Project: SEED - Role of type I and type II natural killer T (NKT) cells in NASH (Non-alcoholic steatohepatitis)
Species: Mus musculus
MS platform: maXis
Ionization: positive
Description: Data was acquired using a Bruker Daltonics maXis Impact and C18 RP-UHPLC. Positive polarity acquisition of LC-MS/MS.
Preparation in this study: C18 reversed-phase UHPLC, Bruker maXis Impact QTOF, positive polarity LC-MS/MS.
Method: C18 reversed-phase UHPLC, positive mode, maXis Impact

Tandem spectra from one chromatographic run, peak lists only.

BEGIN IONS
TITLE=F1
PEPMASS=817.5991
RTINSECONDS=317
159.1202 5
337.2594 11
355.2705 100
356.2738 27
373.2814 63
374.2851 18
END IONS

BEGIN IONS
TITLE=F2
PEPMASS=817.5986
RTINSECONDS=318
159.1205 5
337.2594 12
355.2702 100
356.2737 27
373.2812 67
374.2848 19
391.2922 4
END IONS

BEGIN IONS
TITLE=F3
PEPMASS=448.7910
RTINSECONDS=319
95.0880 8
133.1045 9
135.1195 8
147.1205 10
149.1354 7
159.1202 22
161.1360 10
195.1392 7
199.1513 8
337.2618 7
355.2694 51
356.2749 15
373.2806 8
411.2271 25
412.2309 10
429.2394 61
430.2440 16
447.2503 100
END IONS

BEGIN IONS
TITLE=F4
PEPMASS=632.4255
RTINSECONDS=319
147.1199 6
159.1201 13
161.1348 7
337.2552 7
355.2704 100
356.2745 22
373.2807 33
374.2844 8
411.2322 9
429.2383 18
430.2442 6
431.2846 7
447.2499 48
448.2555 11
465.2613 69
466.2667 19
483.2700 7
632.4276 69
END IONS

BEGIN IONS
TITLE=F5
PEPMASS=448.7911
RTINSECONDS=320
107.0873 5
109.1041 5
133.1053 7
145.1043 5
147.1204 11
159.1200 18
161.1364 11
195.1406 7
213.1668 8
337.2584 6
355.2707 35
356.2743 11
373.2816 6
411.2276 23
412.2336 7
429.2400 51
430.2420 15
447.2509 100
END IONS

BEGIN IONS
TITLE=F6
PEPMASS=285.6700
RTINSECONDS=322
95.0880 12
105.0724 13
119.0890 10
145.1042 11
147.1198 11
159.1197 16
161.1357 12
178.0990 9
187.1094 19
191.1108 9
196.1147 11
197.1120 27
200.1177 16
206.1185 60
215.1243 98
224.1291 100
233.1353 26
271.1263 11
END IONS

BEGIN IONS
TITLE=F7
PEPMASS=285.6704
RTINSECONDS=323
95.0882 11
105.0727 11
107.0879 10
145.1037 11
147.1194 12
159.1194 15
161.1350 11
178.1019 10
187.1093 13
196.1062 12
197.1128 23
200.1187 13
206.1189 60
214.1169 12
215.1241 86
224.1296 100
232.1275 9
233.1344 27
END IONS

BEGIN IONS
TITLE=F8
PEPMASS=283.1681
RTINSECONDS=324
81.0720 14
95.0877 16
107.0882 12
159.1199 23
187.1092 19
190.0962 13
196.0998 17
197.1120 20
200.1188 15
205.1120 22
206.1183 52
214.1169 14
215.1241 79
223.1219 21
224.1292 100
232.1272 16
233.1342 29
251.1004 11
END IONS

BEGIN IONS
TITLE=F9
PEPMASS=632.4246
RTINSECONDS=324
159.1195 8
195.1428 5
337.2598 12
353.2555 6
355.2696 54
356.2734 17
373.2808 23
374.2836 6
391.2912 8
429.2406 14
445.2356 15
447.2497 32
448.2546 12
463.2460 12
465.2608 18
466.2672 6
481.2561 11
632.4257 100
END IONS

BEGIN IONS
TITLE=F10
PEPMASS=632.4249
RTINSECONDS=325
159.1204 7
337.2586 7
355.2702 40
356.2752 11
373.2802 17
374.2839 4
391.2910 5
429.2396 12
437.2833 4
445.2341 12
446.2903 6
447.2513 30
448.2536 9
463.2440 7
465.2605 14
481.2575 6
614.4144 5
632.4267 100
END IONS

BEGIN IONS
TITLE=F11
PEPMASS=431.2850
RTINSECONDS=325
105.0723 5
107.0872 3
119.0876 3
133.1043 4
145.1035 4
147.1191 4
157.1032 3
159.1198 6
161.1369 3
173.1356 4
177.1305 3
185.1367 3
337.2567 4
355.2723 6
356.2736 3
428.3587 4
429.2699 27
431.2849 100
END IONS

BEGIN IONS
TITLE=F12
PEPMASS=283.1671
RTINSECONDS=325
95.0881 15
105.0727 15
135.1195 10
145.1032 13
159.1198 21
161.1367 10
187.1100 15
196.0986 20
197.1120 21
200.1196 15
205.1102 15
206.1184 61
214.1156 23
215.1238 88
223.1219 20
224.1285 100
232.1265 19
233.1349 23
END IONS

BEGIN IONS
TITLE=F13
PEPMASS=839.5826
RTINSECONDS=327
429.2698 5
431.2856 100
432.2895 27
433.2907 4
632.4265 14
632.9274 13
633.4291 6
END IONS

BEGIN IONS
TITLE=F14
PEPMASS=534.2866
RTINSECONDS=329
411.2260 4
429.2394 13
447.2521 54
448.2556 17
463.2480 7
464.2557 4
465.2621 100
466.2651 27
467.2614 5
481.2559 7
483.2746 29
484.2782 5
493.2581 6
511.2681 19
512.2708 4
531.3682 4
END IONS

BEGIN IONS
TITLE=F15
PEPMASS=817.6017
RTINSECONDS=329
159.1204 5
337.2600 13
353.2567 7
355.2702 100
356.2736 28
371.2662 6
373.2810 70
374.2845 19
389.2749 4
391.2915 23
392.2956 6
407.2874 4
END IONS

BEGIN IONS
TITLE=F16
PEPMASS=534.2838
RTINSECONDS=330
399.3369 7
411.2272 5
429.2402 16
445.2344 5
447.2504 56
448.2545 23
463.2443 18
465.2613 100
466.2655 32
467.2683 9
481.2574 15
483.2733 28
484.2813 4
493.2563 4
511.2673 22
512.2715 5
531.3759 6
532.3528 4
END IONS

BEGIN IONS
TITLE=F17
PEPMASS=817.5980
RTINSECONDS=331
335.2461 4
337.2604 15
343.2693 4
353.2545 15
354.2547 5
355.2700 100
356.2736 23
371.2647 12
373.2810 77
374.2848 22
389.2775 12
391.2913 24
392.2955 6
407.2865 8
END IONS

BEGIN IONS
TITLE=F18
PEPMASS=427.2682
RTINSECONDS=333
95.0898 23
119.0898 21
131.0883 30
133.1035 31
135.1184 21
147.1195 23
159.1205 44
161.1392 31
177.1306 24
199.1538 19
225.1683 20
229.1615 22
335.2414 19
337.2563 21
353.2534 45
355.2697 100
371.2636 28
373.2836 21
END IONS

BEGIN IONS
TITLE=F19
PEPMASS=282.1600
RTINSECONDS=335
95.0875 13
105.0723 23
133.1053 16
159.1182 20
161.1361 14
177.0793 17
180.1023 19
186.0859 34
195.1077 24
196.1032 16
199.1104 26
204.0987 18
204.1126 18
205.1116 58
209.1223 14
214.1161 100
223.1218 97
232.1272 48
END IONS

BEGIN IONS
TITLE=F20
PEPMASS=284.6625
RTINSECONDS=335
105.0716 10
119.0883 9
147.1187 10
177.0812 17
180.0887 8
186.0839 28
195.0921 12
195.1088 21
196.1051 8
199.1111 18
204.1149 13
205.1105 39
214.1170 53
215.1241 11
223.1218 100
224.1273 13
232.1276 50
241.1316 8
END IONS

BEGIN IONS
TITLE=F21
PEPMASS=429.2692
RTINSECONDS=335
81.0730 7
107.0883 7
119.0875 6
121.1055 10
145.1041 11
147.1189 14
149.1310 5
159.1201 8
161.1352 19
177.1275 6
211.1528 10
255.2144 7
353.2582 17
371.2688 7
389.2783 18
395.3014 8
427.2451 9
429.2691 100
END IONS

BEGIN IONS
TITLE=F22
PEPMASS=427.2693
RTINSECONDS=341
93.0730 9
109.1043 12
121.1039 10
131.0872 11
133.1047 10
135.1203 10
147.1209 19
159.1214 21
161.1351 10
213.1679 14
247.1766 13
261.1894 10
355.2695 100
356.2727 27
371.2636 17
373.2826 33
374.2812 10
419.2532 11
END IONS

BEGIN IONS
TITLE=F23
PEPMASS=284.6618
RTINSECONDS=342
93.0720 9
95.0873 11
133.1028 10
159.1201 16
180.0868 10
186.0867 12
186.1018 13
189.0909 16
190.1022 16
195.1079 18
196.1011 13
199.1119 11
204.1087 12
205.1106 29
214.1164 88
223.1213 100
224.1273 16
232.1272 50
END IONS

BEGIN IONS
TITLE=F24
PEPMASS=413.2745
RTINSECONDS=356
95.0892 10
107.0873 7
133.1048 5
149.1352 6
159.1202 6
161.1373 4
187.1496 6
201.1692 4
213.1698 5
255.2150 7
319.0646 5
350.8841 4
351.0927 10
370.8885 13
397.3156 4
411.2640 8
413.2758 100
END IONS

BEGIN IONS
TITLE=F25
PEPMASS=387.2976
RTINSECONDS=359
105.0723 35
107.0881 27
119.0879 29
121.1036 34
133.1036 44
135.1190 44
145.1037 38
147.1196 83
149.1362 32
159.1196 100
161.1362 67
173.1359 55
175.1515 27
185.1359 42
199.1528 28
213.1677 33
337.2600 34
369.2874 86
END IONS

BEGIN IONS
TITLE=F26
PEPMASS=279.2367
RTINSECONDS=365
93.0721 18
95.0871 17
105.0727 19
107.0876 31
109.1038 18
133.1043 20
145.1034 21
147.1187 20
169.0741 25
196.0995 17
197.1064 28
202.1332 19
203.1048 20
206.1185 30
215.1242 53
224.1293 100
225.1358 22
233.1346 38
END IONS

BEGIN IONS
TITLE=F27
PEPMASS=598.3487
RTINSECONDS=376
146.0630 8
162.0581 100
162.1141 4
163.0606 9
190.0541 53
191.0577 9
208.0640 98
209.0681 14
245.1627 4
355.2692 75
356.2717 21
511.3204 6
513.2972 5
529.3274 8
547.3433 7
575.3405 7
577.3301 11
END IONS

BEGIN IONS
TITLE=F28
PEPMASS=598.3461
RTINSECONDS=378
109.1037 7
146.0628 12
159.1211 6
162.0580 94
163.0605 16
190.0541 60
208.0642 100
209.0714 6
245.1570 7
337.2540 6
355.2704 63
356.2729 22
515.3234 7
529.3344 6
547.3406 7
559.3070 7
575.3398 13
577.3111 9
END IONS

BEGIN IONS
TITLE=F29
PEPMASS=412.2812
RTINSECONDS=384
95.0876 6
107.0873 7
121.1037 8
135.1191 11
147.1200 11
149.1354 10
161.1351 12
163.1506 9
175.1513 9
195.1413 8
215.1832 11
221.1587 7
247.1729 9
261.1898 8
275.2063 8
357.2852 100
358.2880 25
395.2325 16
END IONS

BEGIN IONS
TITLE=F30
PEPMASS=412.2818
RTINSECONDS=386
107.0878 7
109.1036 8
121.1034 8
135.1187 14
147.1195 18
149.1353 13
161.1352 14
163.1513 10
175.1518 9
195.1427 9
215.1821 12
221.1568 9
243.2140 9
247.1742 12
275.2054 12
357.2852 100
358.2883 26
395.2335 17
END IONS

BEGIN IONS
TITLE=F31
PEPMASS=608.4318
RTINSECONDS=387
339.2740 6
357.2859 100
358.2888 28
402.2690 6
410.2666 6
411.2749 6
413.2439 4
429.2395 13
431.2551 20
432.2564 6
447.2502 32
448.2529 8
449.2654 36
450.2690 10
467.2753 9
END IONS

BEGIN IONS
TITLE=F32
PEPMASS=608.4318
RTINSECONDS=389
195.1417 5
215.1828 5
275.2053 4
339.2741 5
357.2858 100
358.2902 27
402.2679 4
410.2652 7
411.2725 5
413.2469 5
429.2382 12
431.2546 18
432.2586 7
447.2490 30
448.2538 9
449.2653 41
450.2698 9
467.2762 10
END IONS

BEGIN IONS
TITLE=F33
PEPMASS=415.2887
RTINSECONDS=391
95.0871 13
107.0884 21
119.0889 12
135.1194 12
145.0991 12
147.1197 25
149.1347 15
161.1351 12
195.1407 14
247.1716 15
261.1894 9
357.2848 45
358.2885 21
395.2330 13
396.2372 10
413.2440 57
413.2733 61
415.2893 100
END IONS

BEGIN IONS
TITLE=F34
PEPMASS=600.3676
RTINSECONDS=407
559.3402 12
560.3452 6
577.3539 100
578.3558 32
579.3655 6
595.3651 17
596.3705 7
END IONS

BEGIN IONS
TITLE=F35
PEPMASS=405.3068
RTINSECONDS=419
121.1037 11
133.1040 16
145.1038 43
146.1073 10
147.1195 11
149.1358 14
159.1213 12
161.1345 15
199.1514 15
201.1675 15
213.1669 12
215.1843 29
227.1860 14
309.2628 100
310.2659 21
337.2586 32
355.2690 52
369.2872 18
END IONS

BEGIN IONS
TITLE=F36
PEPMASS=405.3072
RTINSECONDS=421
133.1031 15
145.1035 52
147.1207 14
149.1351 19
159.1209 15
161.1351 10
199.1517 21
201.1673 15
213.1670 17
215.1844 22
245.1585 12
309.2627 100
310.2642 22
319.2481 11
337.2590 25
355.2688 43
356.2739 11
369.2843 17
END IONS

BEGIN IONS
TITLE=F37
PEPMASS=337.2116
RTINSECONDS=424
107.0870 3
121.1042 4
319.2002 33
320.2037 9
335.1934 7
337.2101 100
END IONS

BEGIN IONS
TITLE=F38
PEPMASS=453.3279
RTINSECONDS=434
115.0367 16
147.1196 5
161.1363 6
201.1671 5
337.2101 10
361.2795 5
387.2714 4
453.3274 100
END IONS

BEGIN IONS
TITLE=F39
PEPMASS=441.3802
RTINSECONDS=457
95.0877 69
107.0876 63
109.1030 55
119.0876 51
121.1031 65
133.1034 53
135.1194 84
147.1195 55
149.1346 75
159.1200 50
161.1354 79
163.1506 100
175.1513 72
189.1664 55
203.1826 97
215.1833 75
229.1984 76
423.3704 63
END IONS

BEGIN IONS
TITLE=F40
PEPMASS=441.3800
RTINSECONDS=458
95.0873 78
107.0877 63
109.1027 56
119.0876 50
121.1032 64
133.1033 54
135.1195 80
147.1189 52
149.1351 63
159.1199 52
161.1352 81
163.1509 100
175.1511 61
177.1672 49
189.1664 54
203.1825 85
215.1826 64
229.1984 74
END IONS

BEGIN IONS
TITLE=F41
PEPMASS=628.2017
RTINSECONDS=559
223.0663 65
224.0680 11
225.0460 21
267.0022 10
281.0544 14
285.0124 38
286.0114 7
299.0663 39
300.0651 15
301.0637 9
341.0230 14
355.0745 100
356.0744 31
357.0735 18
359.0310 20
371.1046 25
372.1059 9
429.0886 14
END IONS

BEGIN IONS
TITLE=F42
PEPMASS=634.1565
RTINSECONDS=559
223.0671 13
224.0627 14
225.0641 8
226.9554 8
285.0187 8
287.0073 8
300.0627 13
301.0597 11
343.0217 8
356.0750 10
357.0729 17
358.0723 19
361.0364 12
631.4092 7
634.1575 100
END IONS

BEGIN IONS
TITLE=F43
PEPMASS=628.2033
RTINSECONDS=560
73.0497 8
149.0473 8
223.0667 64
224.0646 11
225.0463 28
267.0025 10
281.0547 17
285.0132 39
286.0118 13
297.0859 11
299.0667 54
300.0660 16
355.0741 100
356.0739 42
357.0701 15
359.0313 19
371.1066 21
429.0932 9
END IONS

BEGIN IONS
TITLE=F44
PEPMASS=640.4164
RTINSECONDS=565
87.0427 6
203.1285 5
390.8552 5
617.4213 7
640.4201 100
END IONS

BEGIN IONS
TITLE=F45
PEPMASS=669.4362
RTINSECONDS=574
87.0474 10
158.9649 4
646.4388 12
646.9301 4
669.4384 100
END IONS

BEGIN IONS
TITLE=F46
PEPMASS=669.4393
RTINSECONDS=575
87.0452 15
646.4416 8
669.4362 100
END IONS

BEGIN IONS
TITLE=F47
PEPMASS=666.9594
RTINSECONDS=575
87.0451 100
203.1302 45
646.4391 35
END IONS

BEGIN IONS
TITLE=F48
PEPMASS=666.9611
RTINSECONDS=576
87.0459 100
646.4355 85
646.9369 37
END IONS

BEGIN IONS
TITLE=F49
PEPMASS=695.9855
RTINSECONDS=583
87.0463 100
400.8572 16
675.4552 23
675.9664 15
693.4485 16
END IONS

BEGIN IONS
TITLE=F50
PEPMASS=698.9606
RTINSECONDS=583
87.0446 18
203.1296 7
675.4540 7
698.9611 100
END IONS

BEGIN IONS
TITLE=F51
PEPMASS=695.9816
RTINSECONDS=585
87.0448 100
200.1245 41
203.1321 57
226.9519 32
675.4470 32
692.4754 31
END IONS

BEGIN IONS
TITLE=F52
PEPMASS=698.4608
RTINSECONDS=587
87.0444 18
223.0742 5
355.0786 11
359.0333 9
698.4580 100
END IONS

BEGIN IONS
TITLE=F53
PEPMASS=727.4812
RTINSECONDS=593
87.0460 20
203.1322 6
704.9730 3
724.8299 7
725.1659 5
725.4847 7
727.4806 100
END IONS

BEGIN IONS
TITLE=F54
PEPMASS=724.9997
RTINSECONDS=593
87.0463 99
117.0929 35
203.1334 100
341.1961 30
704.4853 31
704.9858 48
END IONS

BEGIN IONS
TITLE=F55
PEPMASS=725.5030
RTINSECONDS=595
87.0460 100
203.1286 22
341.2025 24
704.4792 22
END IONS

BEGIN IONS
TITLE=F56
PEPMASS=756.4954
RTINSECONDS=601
87.0452 18
203.1290 4
756.5042 100
END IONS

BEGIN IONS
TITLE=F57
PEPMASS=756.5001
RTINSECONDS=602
87.0449 15
88.0480 3
145.0849 3
200.1249 4
203.1268 4
734.0229 3
754.5281 2
756.5021 100
END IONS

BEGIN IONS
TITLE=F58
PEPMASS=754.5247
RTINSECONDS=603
87.0458 100
145.0901 20
200.1256 25
203.1290 26
751.5085 33
END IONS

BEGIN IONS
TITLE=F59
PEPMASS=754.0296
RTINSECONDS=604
87.0460 100
117.0938 18
145.0854 20
200.1229 34
203.1289 29
261.1704 16
284.8168 19
591.3772 18
733.4913 14
734.0167 20
751.8476 23
END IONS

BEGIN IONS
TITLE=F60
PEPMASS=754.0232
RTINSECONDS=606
87.0448 100
203.1276 36
417.2569 19
669.4489 21
733.5052 38
END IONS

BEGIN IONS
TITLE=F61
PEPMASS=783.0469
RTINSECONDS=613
87.0451 100
145.0880 21
200.1222 22
203.1298 57
233.1762 28
261.1739 32
319.2170 19
359.2073 24
763.0245 21
END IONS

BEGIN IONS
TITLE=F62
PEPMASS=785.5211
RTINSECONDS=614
87.0453 10
229.1473 3
261.1708 4
762.5107 4
763.0209 3
782.1957 3
783.1970 5
783.5470 14
783.8880 10
785.5244 100
END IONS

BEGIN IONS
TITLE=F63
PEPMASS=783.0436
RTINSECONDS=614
87.0454 100
117.0891 19
203.1305 31
229.1460 18
261.1720 14
342.7760 17
438.2940 15
762.5181 21
780.5145 20
781.1848 63
END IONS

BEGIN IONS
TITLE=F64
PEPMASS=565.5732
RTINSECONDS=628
158.9659 6
226.9526 6
281.2968 15
282.2830 87
283.2877 20
299.3079 20
300.3112 7
309.3286 17
310.3126 100
311.3170 20
312.3143 4
327.3411 28
328.3424 5
562.3324 6
563.3370 4
563.3788 12
565.5749 12
END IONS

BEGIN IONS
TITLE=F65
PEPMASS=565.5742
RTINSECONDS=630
90.9777 5
158.9660 8
226.9546 9
281.2986 26
282.2814 100
283.2852 19
299.3099 34
309.3263 19
310.3136 100
311.3143 29
327.3410 26
328.3467 5
562.3414 8
563.3782 7
565.5676 19
END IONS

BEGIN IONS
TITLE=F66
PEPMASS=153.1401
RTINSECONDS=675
96.0824 8
111.0916 5
125.1093 11
153.1406 100
END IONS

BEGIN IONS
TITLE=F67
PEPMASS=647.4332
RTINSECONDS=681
90.9773 15
117.0904 9
158.9640 28
216.9244 12
226.9540 18
563.3751 9
647.4333 100
END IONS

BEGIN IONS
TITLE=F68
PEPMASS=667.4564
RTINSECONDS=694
87.0449 10
90.9777 23
158.9656 52
226.9536 100
227.9553 10
294.9380 6
362.9278 6
664.4444 8
667.4567 100
END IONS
